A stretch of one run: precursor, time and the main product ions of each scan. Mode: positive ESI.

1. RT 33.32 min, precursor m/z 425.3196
(425.323) 1.00 / (423.327) 0.31 / (410.814) 0.03
(407.398) 0.02 / (382.352) 0.04 / (371.209) 0.03
(363.310) 0.02 / (344.121) 0.02 / (314.181) 0.03
(258.032) 0.02

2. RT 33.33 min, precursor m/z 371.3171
(369.426) 1.00 / (369.246) 0.34 / (327.149) 0.21
(315.193) 0.16 / (312.180) 0.16 / (288.177) 0.13
(129.067) 0.25 / (111.049) 0.34 / (107.075) 0.19
(104.049) 0.16

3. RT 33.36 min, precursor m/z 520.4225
(518.415) 0.98 / (507.435) 0.65 / (486.837) 0.71
(465.429) 0.62 / (398.303) 0.81 / (351.134) 0.61
(298.338) 0.64 / (296.230) 0.59 / (294.231) 0.65
(288.088) 1.00

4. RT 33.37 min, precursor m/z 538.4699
(536.610) 1.00 / (535.518) 0.22 / (521.451) 0.25
(480.437) 0.18 / (330.316) 0.16 / (329.305) 0.30
(327.199) 0.92 / (323.144) 0.17 / (283.266) 0.20
(271.251) 0.18

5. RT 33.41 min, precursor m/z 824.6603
(824.649) 1.00 / (734.485) 0.15 / (574.402) 0.20
(410.788) 0.19 / (361.291) 0.17 / (341.340) 0.15
(327.749) 0.20 / (325.291) 0.16 / (284.738) 0.19
(255.233) 0.66

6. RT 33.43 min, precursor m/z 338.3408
(338.341) 1.00 / (336.802) 0.01 / (336.243) 0.01
(285.220) 0.01 / (257.264) 0.05 / (257.003) 0.01
(256.265) 0.13 / (116.104) 0.01 / (111.072) 0.01
(102.088) 0.05

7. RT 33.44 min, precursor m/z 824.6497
(824.647) 1.00 / (457.410) 0.13 / (434.304) 0.15
(423.311) 0.17 / (359.232) 0.13 / (341.332) 0.27
(299.229) 0.17 / (256.226) 0.27 / (255.236) 0.52
(97.067) 0.13

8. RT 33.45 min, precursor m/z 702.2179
(700.559) 0.33 / (446.122) 0.26 / (445.123) 0.45
(430.094) 0.21 / (429.091) 0.34 / (372.100) 0.36
(371.102) 1.00 / (355.071) 0.48 / (299.061) 0.30
(285.008) 0.21

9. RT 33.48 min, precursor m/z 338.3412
(338.339) 1.00 / (257.263) 0.05 / (256.263) 0.14
(214.218) 0.01 / (207.879) 0.01 / (103.088) 0.01
(102.089) 0.02

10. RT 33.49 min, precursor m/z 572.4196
(572.420) 1.00 / (570.568) 0.07 / (570.434) 0.11
(569.385) 0.10 / (541.414) 0.05 / (471.285) 0.05
(372.204) 0.05 / (371.244) 0.11 / (357.210) 0.04
(133.095) 0.04

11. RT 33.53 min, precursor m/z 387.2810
(385.289) 1.00 / (371.229) 0.74 / (214.164) 0.63
(198.130) 0.31 / (158.091) 0.93 / (131.071) 0.51
(130.065) 0.56 / (118.070) 0.38 / (117.061) 0.50
(101.059) 0.27

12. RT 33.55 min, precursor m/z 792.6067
(774.490) 0.17 / (428.432) 0.14 / (425.277) 0.16
(422.363) 0.15 / (397.832) 0.22 / (361.214) 0.22
(353.230) 0.14 / (342.348) 0.21 / (131.163) 0.25
(130.160) 1.00

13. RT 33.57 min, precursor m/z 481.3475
(481.346) 1.00 / (479.485) 0.02 / (479.303) 0.01
(464.411) 0.03 / (463.390) 0.02 / (410.378) 0.02
(312.291) 0.04 / (311.293) 0.04 / (283.178) 0.05
(133.083) 0.02

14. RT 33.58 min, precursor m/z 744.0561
(738.528) 0.40 / (728.555) 0.50 / (727.576) 1.00
(447.307) 0.41 / (399.376) 0.42 / (369.389) 0.61
(293.702) 0.42 / (293.207) 0.68 / (291.222) 0.51
(157.124) 0.44

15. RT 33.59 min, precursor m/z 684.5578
(684.563) 0.74 / (667.527) 0.49 / (664.460) 0.23
(431.094) 0.20 / (430.087) 0.41 / (429.084) 1.00
(359.032) 0.19 / (355.066) 0.56 / (301.274) 0.19
(285.011) 0.19

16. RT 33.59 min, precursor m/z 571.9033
(569.578) 0.52 / (569.448) 0.48 / (556.490) 0.32
(554.450) 0.33 / (553.430) 0.30 / (372.216) 0.33
(371.218) 1.00 / (331.214) 0.42 / (327.212) 0.39
(233.165) 0.30

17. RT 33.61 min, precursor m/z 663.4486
(663.448) 0.95 / (661.475) 1.00 / (608.394) 0.32
(607.397) 0.64 / (496.273) 0.24 / (440.202) 0.22
(383.143) 0.38 / (341.348) 0.34 / (299.250) 0.25
(291.223) 0.40

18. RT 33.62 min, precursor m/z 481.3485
(481.349) 1.00 / (479.584) 0.03 / (479.348) 0.02
(440.119) 0.02 / (399.049) 0.02 / (312.277) 0.02
(311.297) 0.05 / (309.202) 0.02 / (283.178) 0.05
(255.224) 0.03

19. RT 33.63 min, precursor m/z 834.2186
(447.111) 0.24 / (446.124) 0.23 / (445.118) 0.30
(373.096) 0.52 / (372.098) 0.76 / (371.101) 1.00
(359.021) 0.28 / (356.064) 0.25 / (355.073) 0.47
(299.064) 0.35

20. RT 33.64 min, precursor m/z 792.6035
(780.754) 0.12 / (563.365) 0.10 / (428.403) 0.11
(397.255) 0.09 / (369.366) 0.09 / (353.806) 0.09
(337.099) 0.09 / (309.251) 0.09 / (131.157) 0.26
(130.158) 1.00

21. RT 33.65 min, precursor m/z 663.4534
(661.476) 1.00 / (607.386) 0.64 / (551.335) 0.26
(495.260) 0.27 / (463.353) 0.28 / (440.207) 0.29
(439.218) 0.41 / (383.133) 0.48 / (327.088) 0.29
(283.173) 0.33

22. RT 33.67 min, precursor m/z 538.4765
(536.610) 1.00 / (536.495) 0.93 / (536.354) 0.46
(521.421) 0.36 / (463.415) 0.44 / (387.348) 0.33
(329.307) 0.80 / (327.197) 0.51 / (299.347) 0.37
(125.128) 0.32

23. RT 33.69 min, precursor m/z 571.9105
(554.454) 0.52 / (553.436) 0.34 / (469.380) 0.31
(430.302) 0.39 / (372.317) 0.32 / (371.240) 1.00
(299.243) 0.43 / (297.175) 0.27 / (124.143) 0.27
(101.087) 0.28

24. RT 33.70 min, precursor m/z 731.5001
(731.506) 1.00 / (729.584) 0.44 / (728.583) 0.26
(703.469) 0.14 / (702.446) 0.33 / (701.463) 0.42
(540.401) 0.13 / (385.263) 0.49 / (371.251) 0.15
(369.369) 0.35

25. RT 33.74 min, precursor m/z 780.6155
(780.617) 1.00 / (431.281) 0.07 / (427.403) 0.06
(369.359) 0.07 / (327.767) 0.13 / (317.215) 0.07
(316.286) 0.07 / (283.299) 0.09 / (256.215) 0.07
(255.230) 0.12

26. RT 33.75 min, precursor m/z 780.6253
(780.623) 1.00 / (769.578) 0.05 / (582.233) 0.05
(369.366) 0.07 / (342.356) 0.07 / (334.289) 0.04
(314.730) 0.05 / (305.746) 0.05 / (256.247) 0.05
(255.236) 0.20

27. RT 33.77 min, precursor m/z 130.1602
(61.644) 1.00

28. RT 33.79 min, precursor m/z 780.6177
(780.615) 1.00 / (516.998) 0.03 / (395.813) 0.02
(341.337) 0.04 / (309.267) 0.03 / (256.243) 0.03
(255.239) 0.14 / (227.196) 0.02 / (109.096) 0.02
(107.077) 0.02

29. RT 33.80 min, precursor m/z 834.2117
(445.119) 0.32 / (429.085) 0.18 / (373.106) 0.26
(372.102) 0.43 / (371.099) 1.00 / (359.027) 0.18
(356.073) 0.18 / (355.072) 0.27 / (299.062) 0.21
(281.051) 0.21

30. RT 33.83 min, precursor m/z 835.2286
(447.116) 0.34 / (446.124) 0.52 / (373.099) 0.81
(372.100) 0.95 / (371.103) 1.00 / (357.071) 0.27
(355.067) 0.43 / (301.058) 0.27 / (299.065) 0.41
(285.013) 0.30

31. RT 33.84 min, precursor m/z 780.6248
(780.616) 1.00 / (489.339) 0.04 / (341.325) 0.03
(327.280) 0.02 / (298.743) 0.03 / (298.251) 0.03
(283.295) 0.03 / (256.247) 0.04 / (255.229) 0.23
(117.087) 0.03

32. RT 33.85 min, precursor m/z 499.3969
(499.396) 1.00 / (497.494) 0.04 / (497.385) 0.08
(457.121) 0.03 / (398.374) 0.02 / (338.166) 0.03
(326.278) 0.02 / (291.223) 0.03 / (129.071) 0.02
(95.087) 0.02

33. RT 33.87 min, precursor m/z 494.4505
(492.443) 0.37 / (453.339) 0.37 / (409.332) 0.46
(395.177) 0.36 / (343.318) 1.00 / (287.284) 0.37
(285.259) 0.47 / (283.169) 0.38 / (270.318) 0.90
(99.047) 0.43

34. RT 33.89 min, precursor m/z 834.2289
(446.128) 0.31 / (445.116) 0.40 / (374.091) 0.24
(373.096) 0.55 / (372.101) 0.54 / (371.100) 1.00
(356.069) 0.26 / (355.075) 0.55 / (299.062) 0.49
(285.012) 0.33

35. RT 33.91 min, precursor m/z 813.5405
(813.536) 1.00 / (679.449) 0.26 / (593.892) 0.21
(434.295) 0.28 / (423.306) 0.46 / (381.271) 0.27
(341.323) 0.31 / (309.239) 0.29 / (299.235) 0.27
(291.204) 0.30

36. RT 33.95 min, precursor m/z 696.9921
(695.457) 0.42 / (683.529) 1.00 / (369.373) 0.41
(312.296) 0.40 / (311.297) 0.66 / (309.275) 0.58
(303.220) 0.42 / (302.210) 0.41 / (291.212) 0.84
(117.089) 0.94

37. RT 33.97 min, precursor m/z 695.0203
(693.475) 0.44 / (692.479) 0.50 / (621.460) 0.22
(465.342) 0.26 / (349.370) 0.22 / (311.296) 1.00
(309.277) 0.70 / (302.195) 0.28 / (291.220) 0.26
(117.090) 0.25

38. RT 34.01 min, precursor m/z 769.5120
(769.506) 1.00 / (767.513) 0.07 / (755.591) 0.13
(569.329) 0.06 / (399.377) 0.09 / (341.334) 0.06
(285.272) 0.05 / (279.170) 0.04 / (130.037) 0.04
(102.122) 0.04

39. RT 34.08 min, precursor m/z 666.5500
(664.654) 0.17 / (664.468) 0.29 / (663.609) 0.18
(663.467) 0.28 / (564.399) 0.18 / (439.201) 0.34
(427.315) 0.17 / (385.247) 0.16 / (311.288) 1.00
(289.244) 0.23

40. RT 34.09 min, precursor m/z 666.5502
(664.434) 0.56 / (663.452) 0.63 / (649.520) 0.22
(439.207) 0.28 / (433.347) 0.22 / (384.141) 0.55
(383.138) 0.33 / (312.291) 0.25 / (311.295) 1.00
(289.234) 0.39

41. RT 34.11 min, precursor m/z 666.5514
(664.473) 0.43 / (651.513) 0.30 / (608.433) 0.35
(383.144) 0.27 / (361.295) 0.40 / (312.301) 0.44
(311.295) 1.00 / (289.234) 0.69 / (145.121) 0.97
(127.115) 0.31

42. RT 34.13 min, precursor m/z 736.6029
(734.541) 0.76 / (733.584) 0.31 / (427.419) 0.31
(387.389) 0.32 / (369.371) 1.00 / (317.201) 0.29
(312.765) 0.40 / (311.336) 0.63 / (255.228) 0.66
(117.086) 0.43

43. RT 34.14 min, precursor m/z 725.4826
(725.473) 1.00 / (723.495) 0.22 / (716.519) 0.07
(711.560) 0.21 / (686.431) 0.18 / (685.431) 0.51
(664.441) 0.16 / (369.384) 0.08 / (335.246) 0.07
(117.085) 0.06

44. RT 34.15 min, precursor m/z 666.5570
(649.516) 0.24 / (433.378) 0.28 / (383.134) 0.25
(361.289) 0.23 / (325.304) 0.22 / (312.302) 0.34
(311.290) 0.25 / (290.243) 0.32 / (289.233) 1.00
(145.120) 0.89

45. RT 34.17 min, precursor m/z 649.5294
(647.468) 1.00 / (646.520) 0.19 / (631.449) 0.13
(623.236) 0.13 / (443.066) 0.11 / (395.365) 0.11
(311.325) 0.12 / (309.268) 0.38 / (305.243) 0.13
(285.224) 0.14

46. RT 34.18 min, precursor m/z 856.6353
(705.514) 0.82 / (561.325) 0.82 / (547.374) 0.94
(449.905) 0.86 / (431.297) 0.74 / (375.247) 0.80
(319.252) 0.78 / (311.326) 0.78 / (309.234) 0.94
(115.072) 1.00

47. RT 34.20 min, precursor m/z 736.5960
(736.591) 1.00 / (734.568) 0.05 / (733.536) 0.05
(370.376) 0.05 / (369.368) 0.08 / (341.338) 0.03
(312.270) 0.03 / (311.335) 0.10 / (256.235) 0.06
(255.226) 0.20

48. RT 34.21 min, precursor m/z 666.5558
(664.658) 0.23 / (664.475) 0.41 / (663.455) 0.24
(649.544) 0.27 / (505.417) 0.22 / (433.353) 0.36
(361.302) 0.19 / (311.289) 0.46 / (289.235) 0.77
(145.121) 1.00

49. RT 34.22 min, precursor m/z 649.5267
(647.471) 1.00 / (646.495) 0.79 / (635.481) 0.24
(575.898) 0.22 / (427.423) 0.39 / (348.867) 0.24
(309.279) 0.52 / (307.250) 0.36 / (130.040) 0.20
(109.092) 0.26

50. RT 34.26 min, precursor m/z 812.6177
(805.534) 0.52 / (768.579) 0.62 / (433.278) 0.67
(376.240) 0.59 / (360.261) 1.00 / (342.345) 0.60
(331.215) 0.63 / (303.251) 0.55 / (291.206) 0.56
(107.076) 0.52

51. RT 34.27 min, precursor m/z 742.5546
(742.549) 1.00 / (740.569) 0.08 / (739.600) 0.04
(471.109) 0.05 / (349.258) 0.07 / (345.260) 0.05
(331.246) 0.06 / (323.226) 0.06 / (264.181) 0.05
(121.100) 0.05

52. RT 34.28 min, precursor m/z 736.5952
(736.594) 1.00 / (734.560) 0.03 / (733.559) 0.06
(679.460) 0.03 / (427.406) 0.02 / (370.374) 0.03
(369.368) 0.11 / (311.332) 0.08 / (256.235) 0.06
(255.233) 0.23

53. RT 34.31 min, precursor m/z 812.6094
(812.597) 1.00 / (795.515) 0.26 / (341.353) 0.33
(331.724) 0.34 / (331.216) 0.22 / (302.207) 0.23
(291.259) 0.22 / (133.080) 0.23 / (111.135) 0.26
(109.099) 0.25

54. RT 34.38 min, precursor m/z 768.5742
(768.580) 1.00 / (766.493) 0.09 / (765.551) 0.11
(605.585) 0.04 / (503.459) 0.04 / (463.359) 0.05
(383.204) 0.04 / (341.342) 0.09 / (133.092) 0.04
(109.097) 0.09

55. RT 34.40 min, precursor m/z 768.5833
(768.583) 1.00 / (766.525) 0.09 / (751.585) 0.05
(679.471) 0.03 / (427.430) 0.03 / (399.359) 0.03
(347.186) 0.04 / (283.310) 0.03 / (227.202) 0.05
(102.121) 0.04

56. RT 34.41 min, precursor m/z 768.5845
(768.583) 1.00 / (766.524) 0.07 / (765.616) 0.04
(752.563) 0.04 / (407.289) 0.03 / (341.331) 0.03
(291.220) 0.05 / (117.090) 0.04 / (116.045) 0.03
(95.080) 0.03

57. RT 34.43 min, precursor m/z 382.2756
(382.276) 1.00 / (380.321) 0.11 / (367.207) 0.03
(333.248) 0.03 / (300.064) 0.03 / (258.118) 0.03
(127.058) 0.03 / (126.035) 0.33 / (108.062) 0.03
(99.022) 0.11

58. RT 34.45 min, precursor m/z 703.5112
(703.517) 0.92 / (701.549) 1.00 / (700.553) 0.65
(684.551) 0.48 / (683.537) 0.46 / (503.313) 0.61
(353.216) 0.43 / (341.341) 0.73 / (314.239) 0.36
(101.056) 0.38

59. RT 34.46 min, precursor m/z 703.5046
(701.524) 0.81 / (700.569) 0.67 / (695.000) 0.51
(685.506) 0.50 / (683.530) 0.53 / (385.473) 0.44
(369.381) 0.99 / (341.338) 1.00 / (309.270) 0.40
(254.148) 0.61

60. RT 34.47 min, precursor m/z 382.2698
(380.336) 0.21 / (368.704) 0.05 / (368.233) 0.12
(366.189) 0.06 / (279.190) 0.07 / (270.046) 0.07
(127.041) 0.19 / (126.034) 1.00 / (99.027) 0.26
(93.063) 0.18

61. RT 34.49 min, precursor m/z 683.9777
(681.459) 0.43 / (667.537) 0.77 / (495.260) 0.36
(432.086) 0.32 / (430.086) 0.74 / (429.084) 1.00
(385.370) 0.41 / (359.025) 0.40 / (356.795) 0.30
(355.068) 0.46

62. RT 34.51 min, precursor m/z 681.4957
(681.502) 0.40 / (679.487) 0.49 / (667.526) 0.43
(664.633) 0.68 / (663.455) 0.39 / (538.824) 0.38
(429.087) 1.00 / (385.364) 0.44 / (359.029) 0.54
(333.189) 0.45

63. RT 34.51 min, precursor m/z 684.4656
(682.531) 0.93 / (667.531) 0.96 / (429.088) 1.00
(385.374) 0.50 / (355.069) 0.70 / (342.340) 0.58
(341.337) 0.95 / (293.164) 0.38 / (133.084) 0.45
(117.087) 0.56

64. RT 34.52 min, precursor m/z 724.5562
(724.553) 1.00 / (722.484) 0.09 / (721.486) 0.05
(711.561) 0.06 / (708.597) 0.04 / (459.274) 0.04
(342.350) 0.06 / (341.340) 0.08 / (294.325) 0.03
(107.088) 0.03

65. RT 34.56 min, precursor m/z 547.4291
(547.432) 1.00 / (545.394) 0.19 / (531.413) 0.11
(530.407) 0.22 / (512.391) 0.10 / (449.377) 0.06
(341.343) 0.06 / (298.349) 0.31 / (295.168) 0.07
(145.104) 0.06

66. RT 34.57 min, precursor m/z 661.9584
(659.489) 1.00 / (653.451) 0.46 / (613.342) 0.31
(569.349) 0.36 / (441.325) 0.29 / (421.260) 0.34
(355.783) 0.42 / (341.343) 0.44 / (276.153) 0.51
(117.089) 0.38

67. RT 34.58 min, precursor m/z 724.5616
(724.553) 1.00 / (722.535) 0.03 / (706.480) 0.04
(705.457) 0.03 / (421.892) 0.03 / (369.365) 0.04
(299.733) 0.03 / (273.281) 0.03 / (227.196) 0.03
(117.091) 0.05

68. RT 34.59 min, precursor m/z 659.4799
(657.446) 1.00 / (656.548) 0.45 / (626.503) 0.29
(459.270) 0.58 / (430.291) 0.38 / (378.201) 0.31
(377.208) 0.40 / (341.344) 0.35 / (314.241) 0.40
(269.274) 0.42

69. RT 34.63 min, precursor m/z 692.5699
(692.561) 1.00 / (690.531) 0.07 / (689.511) 0.16
(481.227) 0.07 / (359.279) 0.07 / (341.329) 0.07
(291.208) 0.07 / (272.195) 0.07 / (255.231) 0.38
(117.096) 0.08

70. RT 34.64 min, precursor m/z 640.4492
(638.513) 0.64 / (631.437) 0.39 / (627.468) 0.29
(624.509) 0.64 / (623.504) 1.00 / (417.243) 0.36
(385.357) 0.28 / (372.232) 0.29 / (341.339) 0.73
(133.081) 0.55

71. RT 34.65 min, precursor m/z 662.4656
(662.470) 1.00 / (659.467) 0.39 / (657.377) 0.30
(653.464) 0.23 / (463.229) 0.22 / (447.264) 0.24
(421.222) 0.29 / (419.215) 0.41 / (270.713) 0.23
(265.148) 0.23

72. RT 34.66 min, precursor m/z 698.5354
(697.027) 0.28 / (696.586) 0.46 / (683.527) 0.62
(679.449) 0.30 / (497.364) 0.26 / (373.211) 0.25
(341.335) 0.52 / (313.312) 0.34 / (311.298) 1.00
(291.211) 0.47

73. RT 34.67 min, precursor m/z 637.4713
(635.421) 0.87 / (634.453) 0.44 / (623.516) 0.86
(491.415) 0.38 / (421.226) 0.39 / (341.341) 0.93
(340.720) 0.32 / (297.311) 0.35 / (272.771) 0.33
(133.086) 1.00

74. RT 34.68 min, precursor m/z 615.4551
(613.447) 0.87 / (597.453) 0.70 / (595.487) 0.50
(552.460) 0.52 / (415.253) 0.73 / (397.231) 0.53
(385.359) 0.96 / (358.267) 0.54 / (341.329) 1.00
(283.269) 0.79

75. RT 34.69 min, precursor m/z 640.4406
(638.536) 1.00 / (623.521) 0.36 / (622.483) 0.38
(386.377) 0.39 / (385.354) 0.43 / (355.065) 0.51
(342.356) 0.53 / (313.309) 0.34 / (274.170) 0.35
(133.082) 0.41

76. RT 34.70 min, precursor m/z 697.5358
(695.521) 0.43 / (683.519) 1.00 / (679.466) 0.37
(529.220) 0.29 / (505.322) 0.28 / (360.245) 0.26
(312.287) 0.29 / (311.299) 0.43 / (309.277) 0.52
(133.081) 0.28

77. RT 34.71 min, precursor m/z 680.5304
(680.528) 1.00 / (678.464) 0.06 / (667.516) 0.07
(663.483) 0.04 / (621.389) 0.03 / (429.087) 0.10
(355.067) 0.04 / (341.322) 0.03 / (289.147) 0.03
(155.171) 0.03

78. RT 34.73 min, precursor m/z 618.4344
(616.437) 0.49 / (615.448) 0.71 / (613.325) 0.72
(463.253) 0.48 / (421.238) 0.51 / (385.363) 0.58
(377.206) 0.83 / (341.341) 0.49 / (336.253) 0.56
(283.264) 1.00

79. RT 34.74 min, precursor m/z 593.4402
(591.397) 0.71 / (590.563) 0.65 / (507.269) 0.46
(385.371) 0.59 / (377.219) 0.59 / (336.246) 0.46
(327.193) 1.00 / (299.289) 0.56 / (287.167) 0.44
(271.264) 0.68

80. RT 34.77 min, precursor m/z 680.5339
(680.528) 1.00 / (678.498) 0.13 / (667.533) 0.08
(664.468) 0.08 / (661.450) 0.09 / (429.079) 0.08
(378.293) 0.06 / (369.379) 0.07 / (277.702) 0.06
(133.091) 0.09

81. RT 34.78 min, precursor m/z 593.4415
(591.548) 0.95 / (591.404) 0.78 / (590.358) 0.68
(587.409) 0.79 / (579.483) 0.79 / (547.320) 0.82
(421.236) 0.67 / (341.323) 0.64 / (283.172) 1.00
(89.056) 0.72

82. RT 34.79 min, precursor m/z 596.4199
(594.615) 0.62 / (579.490) 1.00 / (399.261) 0.33
(385.368) 0.63 / (383.344) 0.36 / (341.340) 0.42
(314.246) 0.57 / (283.170) 0.35 / (261.130) 0.38
(117.093) 0.41

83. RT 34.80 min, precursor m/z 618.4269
(616.441) 0.64 / (603.335) 0.33 / (513.403) 0.35
(465.280) 0.45 / (403.139) 0.32 / (336.744) 0.41
(287.185) 0.43 / (286.727) 0.32 / (283.257) 1.00
(133.091) 0.61

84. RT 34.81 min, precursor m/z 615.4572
(615.450) 1.00 / (613.457) 0.84 / (416.263) 0.55
(415.243) 0.98 / (341.338) 0.48 / (327.205) 0.50
(314.741) 0.61 / (283.270) 0.83 / (133.087) 0.52
(117.089) 0.80

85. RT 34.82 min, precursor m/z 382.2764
(382.277) 1.00 / (380.348) 0.02 / (354.214) 0.01
(334.273) 0.03 / (324.248) 0.01 / (301.375) 0.02
(128.028) 0.02 / (126.035) 0.22 / (100.022) 0.02
(99.019) 0.03

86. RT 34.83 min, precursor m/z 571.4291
(571.421) 0.77 / (569.338) 0.45 / (568.459) 0.36
(547.323) 0.42 / (503.302) 0.34 / (428.250) 0.43
(421.229) 0.35 / (371.218) 1.00 / (341.328) 0.33
(309.194) 0.38

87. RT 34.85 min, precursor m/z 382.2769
(382.276) 1.00 / (380.321) 0.02 / (363.269) 0.02
(350.247) 0.02 / (309.204) 0.02 / (279.856) 0.02
(127.029) 0.02 / (126.037) 0.19 / (99.020) 0.02
(97.007) 0.03

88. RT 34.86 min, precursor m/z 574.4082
(572.515) 0.68 / (569.313) 1.00 / (525.291) 0.67
(422.233) 0.72 / (377.216) 0.67 / (375.196) 0.64
(341.361) 0.66 / (333.196) 0.52 / (133.080) 0.56
(117.085) 0.73

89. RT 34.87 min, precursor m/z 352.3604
(352.356) 1.00 / (350.247) 0.04 / (337.228) 0.04
(336.280) 0.03 / (322.249) 0.03 / (290.224) 0.03
(270.273) 0.21 / (127.029) 0.06 / (102.128) 0.05
(101.063) 0.03

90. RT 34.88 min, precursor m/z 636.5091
(636.504) 1.00 / (634.604) 0.22 / (634.462) 0.15
(633.460) 0.10 / (620.465) 0.10 / (385.363) 0.18
(341.343) 0.20 / (294.206) 0.10 / (291.226) 0.09
(283.302) 0.15

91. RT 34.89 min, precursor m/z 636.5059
(636.505) 1.00 / (634.487) 0.20 / (633.454) 0.15
(619.465) 0.12 / (617.431) 0.14 / (341.331) 0.13
(331.230) 0.09 / (314.739) 0.10 / (199.172) 0.10
(113.081) 0.09

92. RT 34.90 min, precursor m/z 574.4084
(572.556) 1.00 / (569.329) 0.87 / (548.331) 0.78
(525.280) 0.86 / (422.232) 0.73 / (421.235) 0.82
(314.275) 0.77 / (309.192) 0.73 / (298.672) 0.66
(133.083) 0.94

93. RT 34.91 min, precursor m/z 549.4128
(547.503) 0.41 / (547.346) 0.23 / (546.480) 0.44
(535.455) 0.24 / (343.326) 0.29 / (341.335) 0.25
(298.347) 1.00 / (283.161) 0.25 / (177.108) 0.18
(133.083) 0.37

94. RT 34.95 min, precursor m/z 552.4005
(552.406) 0.03 / (550.620) 1.00 / (549.463) 0.02
(455.326) 0.03 / (397.237) 0.03 / (343.321) 0.10
(341.342) 0.05 / (299.353) 0.06 / (298.344) 0.13
(283.163) 0.02

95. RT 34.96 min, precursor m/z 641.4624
(641.454) 1.00 / (639.499) 0.12 / (638.588) 0.06
(627.447) 0.11 / (625.500) 0.10 / (623.502) 0.11
(425.148) 0.06 / (341.349) 0.08 / (298.177) 0.08
(97.106) 0.07

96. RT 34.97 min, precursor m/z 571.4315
(569.546) 0.86 / (569.349) 0.66 / (552.451) 0.62
(551.475) 0.88 / (421.237) 0.68 / (377.201) 0.58
(371.223) 1.00 / (309.718) 0.53 / (309.193) 0.73
(148.939) 0.59

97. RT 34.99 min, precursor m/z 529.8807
(527.532) 0.88 / (527.431) 1.00 / (510.388) 0.66
(508.863) 0.52 / (427.277) 0.61 / (267.252) 0.71
(261.134) 0.51 / (133.080) 0.78 / (118.091) 0.50
(105.008) 0.96

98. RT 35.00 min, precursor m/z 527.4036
(525.510) 0.70 / (525.290) 0.50 / (524.598) 0.58
(509.403) 0.54 / (345.203) 0.22 / (341.343) 0.25
(327.197) 1.00 / (283.166) 0.32 / (272.261) 0.31
(133.090) 0.25

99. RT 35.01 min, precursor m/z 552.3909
(552.392) 0.03 / (550.628) 1.00 / (536.449) 0.04
(525.287) 0.04 / (343.308) 0.05 / (313.171) 0.06
(299.354) 0.03 / (298.346) 0.17 / (285.277) 0.04
(133.091) 0.03

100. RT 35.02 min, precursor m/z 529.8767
(527.424) 0.80 / (525.280) 0.77 / (469.373) 0.78
(399.254) 0.80 / (384.746) 0.76 / (331.175) 0.81
(327.200) 0.75 / (254.260) 0.67 / (133.097) 0.67
(104.997) 1.00

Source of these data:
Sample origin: Bacteria (unidentified marine isolate)
Acquired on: micrOTOF-Q II
Sample: method: C18 reverse phase, ESI positive, micrOTOF-Q II; medium: A1 liquid medium; material: bacterial culture extract; insecticidal activity class: C; extract: ethyl acetate
Project: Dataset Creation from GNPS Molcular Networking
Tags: Marine, Bacteria
